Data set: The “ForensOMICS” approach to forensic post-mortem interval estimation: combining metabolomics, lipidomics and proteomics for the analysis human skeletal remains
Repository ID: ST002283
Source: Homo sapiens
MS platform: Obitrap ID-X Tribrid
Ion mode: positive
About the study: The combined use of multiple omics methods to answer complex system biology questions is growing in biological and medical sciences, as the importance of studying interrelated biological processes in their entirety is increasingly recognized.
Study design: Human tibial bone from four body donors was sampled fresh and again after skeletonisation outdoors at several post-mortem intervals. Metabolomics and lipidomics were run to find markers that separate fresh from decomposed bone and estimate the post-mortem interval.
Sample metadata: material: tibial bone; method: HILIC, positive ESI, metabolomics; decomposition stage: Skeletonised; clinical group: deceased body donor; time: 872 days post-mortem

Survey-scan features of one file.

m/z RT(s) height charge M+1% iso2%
128.107 263 7.5e4 - - -
612.760 263 5.7e4 - - -
569.068 263 5.6e4 - - -
611.721 263 4.9e4 - - -
820.509 263 3.4e4 - - -
240.152 263 3.4e4 - - -
217.069 265 1.4e5 - - -
464.633 265 3.9e4 - - -
200.962 265 3.6e4 - - -
192.159 266 3.8e4 - - -
330.263 267 1.7e5 1 23 -
296.043 267 8.2e4 - - -
238.043 267 7.3e4 - - -
418.058 267 6.5e4 - - -
371.193 267 5.8e4 - - -
420.056 267 4.7e4 - - -
298.041 267 4.6e4 - - -
222.084 267 2.1e5 - - -
178.143 267 8.3e4 - - -
200.103 269 5.7e4 - - -
183.076 269 5.6e4 - - -
627.100 269 5.1e4 - - -
156.138 269 3.3e4 - - -
440.321 271 3.4e4 - - -
293.121 272 1.0e5 1 15 -
271.140 272 5.9e4 - - -
254.113 272 6.3e4 - - -
174.148 273 1.4e5 - - -
203.139 274 1.2e5 - - -
946.151 274 5.3e4 - - -
182.090 274 4.0e4 - - -
583.743 274 3.5e4 - - -
329.181 274 3.4e4 - - -
255.181 275 3.8e4 - - -
554.393 275 3.5e4 - - -
216.159 275 1.1e5 - - -
655.413 275 4.1e4 - - -
464.633 275 3.9e4 - - -
580.930 275 3.9e4 - - -
173.460 276 2.3e5 - - -
146.980 276 1.5e5 - - -
798.500 276 4.5e4 - - -
550.919 276 4.3e4 - - -
519.376 276 4.2e4 - - -
651.789 276 3.7e4 - - -
525.042 276 3.7e4 - - -
427.378 276 3.5e4 - - -
385.379 276 3.4e4 - - -
469.862 277 4.3e4 - - -
597.045 277 3.8e4 - - -
144.982 277 3.4e5 - - -
493.650 277 1.2e5 - - -
508.659 277 8.8e4 - - -
524.373 277 7.2e4 - - -
735.021 277 6.4e4 - - -
360.238 277 6.0e4 - - -
708.510 277 5.8e4 1 49 -
195.112 277 4.7e4 - - -
685.564 277 3.9e4 - - -
705.512 277 3.4e4 - - -
672.409 277 3.3e4 - - -
567.026 278 1.0e5 - - -
138.066 278 6.6e4 - - -
189.123 278 3.9e4 - - -
219.035 279 3.5e4 - - -
173.462 281 1.0e5 - - -
260.185 281 5.2e4 - - -
844.585 281 4.3e4 - - -
130.163 281 3.8e4 - - -
138.091 281 3.6e4 - - -
159.076 281 3.4e4 - - -
209.128 281 3.3e4 - - -
127.097 282 1.7e5 - - -
330.263 282 1.3e5 - - -
238.079 283 1.1e5 - - -
243.170 283 9.2e4 - - -
355.161 283 8.6e4 - - -
134.117 283 3.9e4 - - -
181.052 285 1.4e5 - - -
173.459 285 1.3e5 - - -
225.016 285 3.3e4 - - -
494.811 285 2.7e5 1 16 -
572.431 285 2.4e5 - - -
187.180 285 1.9e5 - - -
293.121 285 1.9e5 - - -
471.795 285 1.4e5 - - -
800.558 285 1.1e5 - - -
583.074 285 1.1e5 - - -
749.037 285 1.0e5 - - -
539.383 285 9.3e4 - - -
666.467 285 6.3e4 - - -
713.007 285 5.9e4 - - -
377.143 285 5.8e4 - - -
519.041 285 5.5e4 - - -
760.461 285 5.1e4 - - -
492.815 285 4.9e4 - - -
270.144 285 4.6e4 - - -
512.821 285 4.1e4 - - -
888.110 285 3.9e4 - - -
655.078 285 3.8e4 - - -
445.789 285 3.8e4 - - -
363.165 285 3.7e4 - - -
788.477 285 3.7e4 - - -
641.776 285 3.6e4 - - -
521.772 285 3.5e4 - - -
658.509 285 3.5e4 - - -
598.418 285 3.4e4 - - -
600.382 285 3.3e4 - - -
260.221 286 4.6e5 1 21 -
254.113 286 1.0e5 - - -
271.139 286 3.8e4 - - -
114.127 286 3.7e4 - - -
174.148 287 2.0e5 1 11 -
211.107 287 5.3e4 - - -
757.034 287 3.9e4 - - -
492.245 288 1.5e5 1 28 -
505.890 289 2.2e5 - - -
602.441 289 1.5e5 - - -
607.762 289 1.2e5 - - -
596.377 289 9.5e4 - - -
194.128 289 8.1e4 - - -
452.394 289 7.7e4 - - -
554.392 289 6.7e4 - - -
464.430 289 6.7e4 - - -
735.021 289 6.2e4 - - -
622.394 289 4.8e4 - - -
543.339 289 4.8e4 - - -
511.828 289 4.2e4 - - -
550.920 289 4.0e4 - - -
924.640 289 3.9e4 - - -
640.738 289 3.7e4 - - -
637.113 291 3.6e4 - - -
136.061 292 2.1e5 - - -
126.895 292 3.6e4 - - -
351.164 292 9.0e4 - - -
312.155 292 4.1e4 - - -
329.181 293 3.4e5 1 19 -
188.070 293 1.4e5 - - -
183.112 293 5.5e4 - - -
311.171 293 5.3e4 - - -
196.133 293 5.1e4 - - -
994.750 293 3.6e4 - - -
442.229 293 3.4e4 - - -
212.102 295 5.7e4 - - -
158.154 296 2.1e5 1 11 -
267.106 297 9.1e4 - - -
252.095 297 7.7e4 - - -
218.138 297 7.5e4 - - -
206.045 298 1.1e5 - - -
279.170 298 6.0e4 - - -
228.097 298 4.4e4 - - -
642.110 298 4.0e4 - - -
184.063 298 3.0e5 - - -
464.633 298 3.4e4 - - -
174.123 299 1.9e5 1 10 -
173.459 301 1.0e5 - - -
501.382 301 6.4e4 - - -
129.102 301 4.3e4 - - -
680.805 301 4.2e4 - - -
269.211 301 4.0e4 - - -
578.746 301 3.4e4 - - -
170.117 301 7.7e4 - - -
241.165 302 3.5e4 - - -
513.321 302 3.4e4 - - -
171.138 302 3.3e4 - - -
173.461 303 8.6e4 - - -
146.117 305 5.0e4 - - -
608.097 305 3.9e4 - - -
456.209 305 5.3e4 - - -
245.185 305 3.5e4 - - -
721.505 306 1.5e5 - - -
568.734 306 8.3e4 - - -
478.190 306 7.5e4 - - -
793.063 306 7.3e4 - - -
360.238 306 6.0e4 - - -
655.079 306 5.1e4 - - -
569.068 306 4.0e4 - - -
328.232 306 3.9e4 - - -
909.621 306 3.8e4 2 86 -
600.467 306 3.7e4 - - -
597.512 306 3.7e4 - - -
936.566 306 3.7e4 - - -
427.230 306 3.6e4 - - -
584.472 306 3.5e4 - - -
308.221 306 3.8e4 - - -
514.226 307 1.2e5 1 33 -
240.027 307 9.2e4 - - -
159.027 309 1.7e5 - - -
651.789 310 6.0e4 - - -
627.435 310 5.7e4 - - -
180.101 310 4.4e4 - - -
492.377 310 4.4e4 - - -
185.128 310 4.1e4 - - -
375.347 310 3.6e4 - - -
885.548 311 3.8e4 - - -
564.071 312 5.8e4 - - -
907.562 312 4.5e4 - - -
437.235 312 4.1e4 - - -
489.815 312 4.1e4 - - -
583.743 312 4.1e4 - - -
483.408 312 3.4e4 - - -
607.094 313 1.2e5 1 30 -
493.984 313 8.9e4 - - -
577.867 313 8.9e4 - - -
636.445 313 5.8e4 - - -
666.130 313 5.5e4 - - -
710.447 313 5.5e4 - - -
550.920 313 5.2e4 - - -
668.982 313 5.0e4 - - -
469.862 313 4.9e4 - - -
837.089 313 4.3e4 - - -
230.175 313 4.1e4 - - -
392.374 313 3.8e4 - - -
779.048 313 3.5e4 - - -
876.659 313 1.3e5 - - -
778.546 313 1.2e5 - - -
753.971 313 1.2e5 - - -
727.024 313 1.2e5 - - -
293.121 313 8.5e4 - - -
797.496 313 8.4e4 - - -
563.736 313 8.4e4 - - -
842.023 313 7.9e4 - - -
651.455 313 6.8e4 - - -
771.552 313 3.9e4 - - -
611.721 313 3.9e4 - - -
892.540 313 3.8e4 - - -
578.746 313 3.5e4 - - -
136.048 314 4.3e4 - - -
174.123 314 4.5e5 1 6 -
271.139 315 5.6e4 - - -
161.128 318 6.9e4 - - -
173.128 320 1.5e5 - - -
214.118 321 5.7e4 - - -
180.102 324 1.0e5 - - -
182.128 324 5.3e4 - - -
908.063 324 3.6e4 - - -
857.597 325 1.4e5 - - -
568.399 325 1.0e5 - - -
247.144 325 8.9e4 - - -
483.187 325 6.5e4 - - -
118.065 325 6.2e4 - - -
598.419 325 3.8e4 - - -
697.439 325 3.6e4 - - -
798.500 325 3.6e4 - - -
558.916 325 3.5e4 - - -
710.495 325 3.4e4 - - -
138.091 325 2.4e5 1 13 -
173.459 325 1.5e5 - - -
103.054 325 4.6e4 - - -
886.050 325 4.1e4 - - -
690.494 329 1.6e5 - - -
712.507 329 1.2e5 2 44 -
538.010 329 1.2e5 - - -
602.442 329 1.1e5 - - -
349.183 329 6.7e4 - - -
688.434 329 5.7e4 - - -
776.485 329 4.7e4 - - -
360.238 329 4.5e4 - - -
641.073 329 4.2e4 - - -
372.259 329 3.5e4 - - -
268.103 329 2.4e5 1 9 -
218.175 329 5.1e4 - - -
105.104 329 3.9e4 - - -
525.042 329 3.6e4 - - -
784.488 329 3.6e4 - - -
342.177 331 5.3e4 - - -
364.159 332 5.7e4 - - -
426.235 332 4.9e4 - - -
338.143 332 3.7e4 - - -
354.285 332 3.4e4 - - -
146.081 333 5.7e4 - - -
173.459 334 1.8e5 - - -
329.243 334 5.0e4 - - -
757.034 334 4.5e4 - - -
173.164 334 4.3e4 - - -
367.197 334 3.7e4 - - -
563.067 335 2.1e5 - - -
646.468 335 1.8e5 - - -
537.675 335 1.7e5 - - -
534.051 335 1.5e5 - - -
901.624 335 1.1e5 - - -
819.509 335 1.0e5 - - -
682.998 335 9.3e4 - - -
563.736 335 8.2e4 - - -
483.878 335 7.6e4 - - -
880.613 335 6.8e4 - - -
651.120 335 6.6e4 - - -
866.096 335 6.6e4 - - -
539.717 335 5.2e4 - - -
646.969 335 5.0e4 - - -
572.932 335 4.8e4 - - -
227.076 335 4.8e4 - - -
844.585 335 4.5e4 - - -
597.046 335 4.3e4 - - -
859.103 335 4.2e4 - - -
240.180 335 4.0e4 - - -
385.379 335 3.8e4 - - -
100.112 335 3.6e4 - - -
415.254 335 3.6e4 - - -
700.425 335 3.5e4 - - -
580.930 335 3.5e4 - - -
936.566 335 3.4e4 - - -
721.505 335 1.2e5 1 53 -
797.496 335 1.1e5 - - -
945.649 335 5.3e4 - - -
494.319 335 5.1e4 - - -
612.425 335 5.0e4 - - -
627.101 335 4.7e4 - - -
837.089 335 4.1e4 - - -
680.805 335 3.5e4 - - -
161.136 335 3.4e4 - - -
600.467 336 3.5e4 - - -
622.440 336 8.8e4 - - -
624.956 336 6.9e4 - - -
554.392 336 6.1e4 - - -
445.790 336 3.6e4 - - -
641.776 336 3.4e4 - - -
160.133 337 4.7e5 - - -
104.107 337 4.2e5 - - -
469.360 337 1.0e5 - - -
453.784 337 6.1e4 - - -
377.326 337 5.7e4 - - -
484.380 337 4.9e4 - - -
519.042 337 4.7e4 - - -
528.906 337 4.1e4 - - -
683.499 337 4.1e4 - - -
906.697 337 3.6e4 - - -
194.117 338 1.6e5 - - -
173.461 339 9.2e4 - - -
305.156 339 8.1e4 - - -
393.210 339 5.3e4 - - -
259.209 339 5.2e4 - - -
380.337 339 3.7e4 - - -
584.472 339 3.4e4 - - -
364.342 339 3.4e4 - - -
152.070 341 5.6e4 - - -
760.462 341 4.3e4 - - -
227.150 343 1.3e5 - - -
156.076 343 1.2e5 - - -
607.762 343 8.4e4 - - -
602.943 343 7.1e4 - - -
523.669 343 6.7e4 - - -
637.113 343 6.6e4 - - -
924.640 343 5.0e4 - - -
125.071 343 4.6e4 - - -
672.409 343 4.5e4 - - -
967.664 343 4.5e4 - - -
600.382 343 4.4e4 - - -
293.210 343 4.0e4 - - -
331.002 343 3.9e4 - - -
788.478 343 3.8e4 - - -
950.723 343 3.4e4 - - -
128.082 343 3.3e4 - - -
127.086 345 1.7e5 - - -
368.193 345 4.8e4 - - -
241.203 345 3.5e4 - - -
173.460 346 1.0e5 - - -
137.045 346 4.3e4 - - -
666.130 347 4.1e4 - - -
379.249 347 3.4e4 - - -
127.086 348 2.9e5 - - -
553.724 348 1.1e5 - - -
901.624 348 1.0e5 - - -
920.686 348 9.8e4 - - -
858.601 348 9.0e4 - - -
866.097 348 8.6e4 - - -
523.669 348 7.0e4 - - -
564.071 348 5.9e4 - - -
231.145 348 5.4e4 - - -
965.715 348 4.8e4 - - -
206.117 348 4.6e4 - - -
627.436 348 4.4e4 - - -
282.181 348 4.3e4 - - -
801.060 348 4.2e4 - - -
968.165 348 4.1e4 - - -
909.620 348 4.0e4 - - -
130.163 348 3.6e4 - - -
474.290 348 3.4e4 - - -
214.118 348 4.2e4 - - -
179.063 349 3.3e4 - - -
187.180 349 1.6e5 - - -
258.206 350 2.8e5 1 22 -
146.081 350 1.8e5 - - -
146.980 350 1.8e5 - - -
202.180 350 1.7e5 - - -
146.117 350 1.5e5 - - -
553.019 350 9.0e4 - - -
169.097 350 5.7e4 - - -
225.084 350 5.0e4 - - -
779.048 350 4.5e4 - - -
543.339 350 4.4e4 - - -
203.102 350 4.3e4 - - -
683.499 350 4.2e4 - - -
337.076 350 4.0e4 - - -
190.118 350 3.9e4 - - -
214.252 350 3.8e4 - - -
230.175 350 3.8e4 - - -
173.164 350 3.5e4 - - -
160.133 353 9.1e4 - - -
173.461 353 8.2e4 - - -
